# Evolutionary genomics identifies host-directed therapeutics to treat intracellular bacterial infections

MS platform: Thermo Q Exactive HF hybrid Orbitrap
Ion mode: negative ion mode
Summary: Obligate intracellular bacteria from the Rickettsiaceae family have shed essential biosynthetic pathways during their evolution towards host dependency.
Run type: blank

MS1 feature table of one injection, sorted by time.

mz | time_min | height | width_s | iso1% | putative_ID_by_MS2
228.9790 | 0.02 | 7.0e5 | 3 | - |
230.9771 | 0.02 | 3.1e5 | 3 | - |
232.9752 | 0.05 | 8.7e5 | 9 | - |
257.8191 | 0.38 | 1.5e6 | 1 | - |
255.8221 | 0.38 | 1.5e6 | 1 | - |
494.1064 | 0.38 | 3.7e5 | 3 | - |
492.1095 | 0.38 | 3.5e5 | 2 | - |
243.8991 | 0.38 | 5.4e6 | 2 | - |
241.8987 | 0.38 | 5.1e6 | 2 | - |
224.8266 | 0.39 | 1.3e6 | 2 | - |
222.8294 | 0.39 | 1.3e6 | 2 | - |
226.8236 | 0.39 | 4.6e5 | 2 | - |
227.0921 | 0.41 | 6.4e5 | 4 | - |
273.1346 | 0.41 | 4.0e5 | 3 | - |
257.1393 | 0.41 | 3.7e5 | 3 | - |
298.9430 | 0.41 | 1.3e8 | 3 | 4 |
280.9524 | 0.41 | 1.8e6 | 3 | - |
339.2000 | 0.41 | 1.6e6 | 3 | 38 |
255.1601 | 0.41 | 1.1e6 | 3 | - |
236.0960 | 0.41 | 9.4e5 | 3 | - |
294.9516 | 0.41 | 4.7e5 | 2 | - |
447.1345 | 0.41 | 4.6e5 | 2 | - |
301.7890 | 0.41 | 4.2e5 | 3 | - |
309.1737 | 0.41 | 3.9e5 | 3 | - |
497.1676 | 0.41 | 3.7e5 | 2 | - |
327.1448 | 0.41 | 3.6e5 | 3 | - |
229.1442 | 0.41 | 3.4e5 | 7 | - |
259.1187 | 0.41 | 3.2e5 | 4 | - |
435.9577 | 0.42 | 4.2e6 | 2 | 10 |
255.2329 | 0.42 | 4.2e6 | 3 | 16 |
325.1842 | 0.42 | 2.3e6 | 3 | 18 |
265.1479 | 0.42 | 1.9e6 | 2 | 12 |
311.1687 | 0.42 | 1.7e6 | 3 | 25 |
293.1761 | 0.42 | 1.4e6 | 3 | 18 |
421.9423 | 0.42 | 5.7e5 | 2 | - |
297.1531 | 0.42 | 5.6e5 | 2 | - |
239.1287 | 0.42 | 4.0e5 | 3 | - |
227.2012 | 0.42 | 3.8e5 | 2 | - |
353.2004 | 0.42 | 3.4e5 | 3 | - |
252.0734 | 0.42 | 3.4e5 | 3 | - |
391.2888 | 0.43 | 6.2e6 | 2 | 23 |
377.2730 | 0.43 | 3.4e6 | 2 | 23 |
241.2171 | 0.43 | 3.5e5 | 3 | - |
242.1760 | 0.46 | 2.3e6 | 3 | 16 | C13H24NO3-
333.1557 | 0.46 | 3.6e5 | 5 | - |
331.1401 | 0.47 | 3.4e5 | 5 | - |
435.9578 | 0.47 | 2.6e6 | 2 | - |
243.1600 | 0.47 | 3.3e5 | 4 | - |
239.0922 | 0.47 | 3.2e5 | 3 | - |
241.1444 | 0.48 | 3.3e5 | 6 | - |
221.1180 | 0.49 | 9.6e5 | 3 | 14 |
282.0984 | 0.49 | 3.5e5 | 2 | 20 |
255.1602 | 0.50 | 4.0e5 | 4 | 19 |
309.1709 | 0.51 | 1.2e6 | 3 | 20 |
447.1345 | 0.52 | 3.6e5 | 1 | 10 |
236.1052 | 0.53 | 7.2e5 | 2 | 14 |
293.1761 | 0.53 | 3.9e6 | 2 | 18 |
221.1544 | 0.53 | 4.6e5 | 2 | 17 |
229.1806 | 0.55 | 4.1e5 | 3 | 14 |
239.1287 | 0.57 | 1.0e6 | 2 | 13 |
341.9852 | 0.60 | 1.2e6 | 3 | 9 |
375.2421 | 0.61 | 5.0e5 | 3 | 23 |
240.1604 | 0.61 | 3.2e5 | 3 | - |
339.2653 | 0.61 | 1.8e7 | 3 | 21 | C19H35N2O3-
402.2611 | 0.61 | 3.5e6 | 3 | 21 |
275.1655 | 0.66 | 3.3e5 | 3 | 25 |
277.1809 | 0.68 | 3.4e6 | 3 | 19 |
350.1256 | 0.69 | 4.2e5 | 3 | 16 |
265.1480 | 0.69 | 1.2e7 | 3 | 13 |
297.1530 | 0.70 | 4.5e6 | 4 | 17 | C16H25O3S-
402.0064 | 0.70 | 5.6e5 | 3 | 10 |
416.0223 | 0.71 | 8.4e5 | 3 | 11 |
311.9749 | 0.74 | 3.4e5 | 3 | 8 |
379.1562 | 0.82 | 3.5e5 | 5 | - |
393.1720 | 0.83 | 6.4e5 | 5 | 22 |
396.1461 | 0.83 | 4.2e5 | 5 | 20 |
311.1688 | 0.84 | 1.3e7 | 4 | 18 | C17H27O3S-
309.1743 | 0.84 | 2.0e6 | 4 | 17 |
269.2124 | 0.85 | 3.9e5 | 17 | - |
353.2005 | 0.93 | 1.0e6 | 4 | 21 |
325.1844 | 0.99 | 1.1e7 | 5 | 20 | C18H29O3S-
407.1875 | 0.99 | 5.0e5 | 6 | 28 |
410.1620 | 0.99 | 3.6e5 | 5 | - |
293.1792 | 1.00 | 3.4e6 | 4 | 15 | C17H25O4-
397.2266 | 1.01 | 6.1e5 | 4 | 23 |
339.1999 | 1.23 | 6.1e6 | 5 | 21 |
421.2034 | 1.23 | 3.3e5 | 5 | 24 |
337.2057 | 1.25 | 5.9e5 | 4 | - |
666.0611 | 1.33 | 1.9e6 | 5 | 47 |
381.2319 | 1.42 | 3.5e5 | 4 | 24 |
528.2738 | 1.42 | 1.1e6 | 3 | 34 |
473.2830 | 1.51 | 5.1e5 | 4 | 33 |
321.2107 | 1.53 | 5.4e5 | 4 | 19 |
587.4072 | 1.64 | 3.2e5 | 3 | 28 |
485.3382 | 1.68 | 4.0e5 | 3 | 27 |
489.2781 | 1.72 | 1.3e6 | 4 | 32 |
573.3908 | 1.78 | 7.2e6 | 3 | 31 |
513.3692 | 1.78 | 8.3e5 | 3 | 37 |
669.4101 | 1.78 | 6.5e5 | 2 | 33 |
655.3943 | 1.78 | 5.7e5 | 3 | 42 |
297.2434 | 1.78 | 4.1e5 | 4 | 20 |
587.4066 | 1.79 | 8.7e6 | 2 | 32 |
570.3912 | 1.79 | 1.3e6 | 2 | 30 |
586.4002 | 1.79 | 6.1e5 | 3 | - |
590.3812 | 1.79 | 4.2e5 | 2 | 25 |
563.3618 | 1.79 | 3.1e5 | 2 | 21 |
485.3381 | 1.82 | 5.4e6 | 3 | 29 |
567.3413 | 1.82 | 4.4e5 | 3 | 26 |
484.3318 | 1.82 | 4.0e5 | 3 | - |
227.2013 | 1.85 | 4.9e5 | 4 | 16 |
722.1239 | 1.87 | 6.1e5 | 5 | 56 |
530.2895 | 1.88 | 3.6e5 | 3 | - |
506.2892 | 1.96 | 3.2e5 | 3 | 34 |
681.2975 | 2.83 | 4.4e5 | 2 | 45 |
695.3133 | 2.84 | 6.7e5 | 2 | 41 |
698.2880 | 2.84 | 3.9e5 | 2 | 33 |
255.2329 | 2.84 | 1.4e7 | 4 | 17 |
337.2362 | 2.84 | 3.8e5 | 3 | - |
339.2329 | 2.88 | 4.7e5 | 3 | 25 |
422.3508 | 3.04 | 6.6e5 | 2 | 27 |
534.3029 | 3.05 | 7.3e5 | 2 | 25 |
465.3047 | 3.10 | 8.7e5 | 2 | - |
403.2642 | 3.11 | 3.6e5 | 3 | - |
584.3000 | 3.13 | 5.8e5 | 2 | 30 |
462.2898 | 3.14 | 7.3e5 | 2 | 24 |
956.1213 | 3.16 | 4.0e5 | 2 | - |
473.3062 | 3.18 | 1.4e6 | 2 | 40 |
690.1834 | 3.19 | 8.7e5 | 2 | 29 |
634.2972 | 3.20 | 3.1e5 | 2 | - |
242.1759 | 3.20 | 5.0e5 | 2 | - | C13H24NO3-
269.2487 | 3.22 | 8.4e5 | 3 | 19 |
378.2761 | 3.22 | 8.4e5 | 42 | - |
377.2730 | 3.24 | 3.8e6 | 47 | - |
395.2655 | 3.25 | 4.1e5 | 27 | - |
331.2673 | 3.26 | 4.1e5 | 37 | 30 |
392.2919 | 3.27 | 2.1e6 | 48 | - |
970.1371 | 3.27 | 4.0e5 | 2 | - |
369.3010 | 3.35 | 4.4e5 | 3 | 24 |
984.1530 | 3.38 | 4.3e5 | 2 | 30 |
403.2643 | 3.39 | 1.2e6 | 2 | 33 |
590.2399 | 3.41 | 5.3e5 | 2 | 31 |
423.3845 | 3.42 | 5.7e5 | 3 | 32 |
680.2682 | 3.46 | 5.1e5 | 2 | 39 |
397.3323 | 3.47 | 3.7e5 | 4 | - |
718.2148 | 3.48 | 2.8e6 | 2 | 25 |
490.3210 | 3.49 | 1.1e6 | 2 | 29 |
417.3226 | 3.49 | 7.8e5 | 21 | 31 |
433.2548 | 3.49 | 6.1e5 | 3 | - |
433.3354 | 3.49 | 4.2e5 | 17 | - |
369.2409 | 3.49 | 4.1e5 | 34 | - |
515.2581 | 3.49 | 3.1e5 | 4 | - |
283.2642 | 3.50 | 7.1e7 | 3 | 21 |
365.2672 | 3.50 | 2.2e6 | 3 | 27 |
394.2630 | 3.50 | 1.6e6 | 38 | - |
615.5397 | 3.50 | 1.6e6 | 3 | 46 |
567.5363 | 3.50 | 7.7e5 | 2 | 26 |
351.2516 | 3.50 | 7.6e5 | 3 | 27 | C19H36NaO4-
529.2736 | 3.50 | 5.1e5 | 3 | - |
468.3149 | 3.50 | 4.9e5 | 3 | - |
671.5223 | 3.50 | 4.8e5 | 2 | - |
368.2424 | 3.50 | 3.9e5 | 3 | - |
379.2523 | 3.50 | 3.9e5 | 4 | - |
358.1512 | 3.50 | 3.7e5 | 3 | - |
493.3682 | 3.50 | 3.7e5 | 2 | - |
481.3310 | 3.50 | 3.4e5 | 6 | - |
687.5799 | 3.50 | 3.3e5 | 3 | - |
450.3152 | 3.50 | 3.2e5 | 6 | - |
367.2441 | 3.50 | 1.1e6 | 38 | - |
447.2706 | 3.50 | 1.0e6 | 3 | 33 |
998.1672 | 3.50 | 5.3e5 | 3 | - |
729.6267 | 3.50 | 4.0e5 | 2 | 67 |
301.7877 | 3.50 | 4.0e5 | 4 | - |
589.5184 | 3.50 | 3.4e5 | 3 | - |
403.3068 | 3.50 | 3.2e5 | 48 | - |
633.3440 | 3.51 | 3.1e5 | 9 | - |
383.3168 | 3.52 | 4.3e5 | 4 | 25 |
694.2839 | 3.64 | 4.1e5 | 2 | - |
1012.1844 | 3.65 | 3.3e5 | 2 | 38 |
552.1844 | 3.70 | 1.4e6 | 2 | 20 |
522.3230 | 3.78 | 3.7e5 | 3 | - |
459.3272 | 3.78 | 2.0e6 | 3 | 37 |
519.3486 | 3.78 | 3.8e5 | 2 | 35 |
729.2853 | 3.80 | 4.3e5 | 3 | 31 |
618.2713 | 3.82 | 5.6e5 | 2 | 27 |
746.2466 | 3.84 | 1.8e6 | 3 | 38 |
635.4116 | 3.84 | 7.7e5 | 3 | 43 |
495.3040 | 3.85 | 4.8e5 | 3 | 34 |
522.3230 | 3.86 | 8.3e5 | 3 | 41 |
708.3001 | 3.86 | 5.0e5 | 3 | 46 |
397.3323 | 3.87 | 5.2e5 | 4 | 26 |
518.3524 | 3.89 | 7.5e5 | 3 | - |
519.3486 | 3.91 | 6.5e5 | 3 | 43 |
495.3038 | 3.91 | 4.2e5 | 3 | 41 |
459.3272 | 3.92 | 6.3e6 | 3 | 37 |
505.3332 | 3.92 | 7.8e5 | 3 | 36 |
562.2250 | 3.92 | 3.4e5 | 3 | 21 |
726.2660 | 3.95 | 7.2e5 | 6 | 33 |
543.3600 | 3.96 | 4.3e5 | 3 | 29 |
465.4314 | 3.97 | 3.4e5 | 3 | 35 |
726.2661 | 4.04 | 5.2e5 | 3 | 35 |
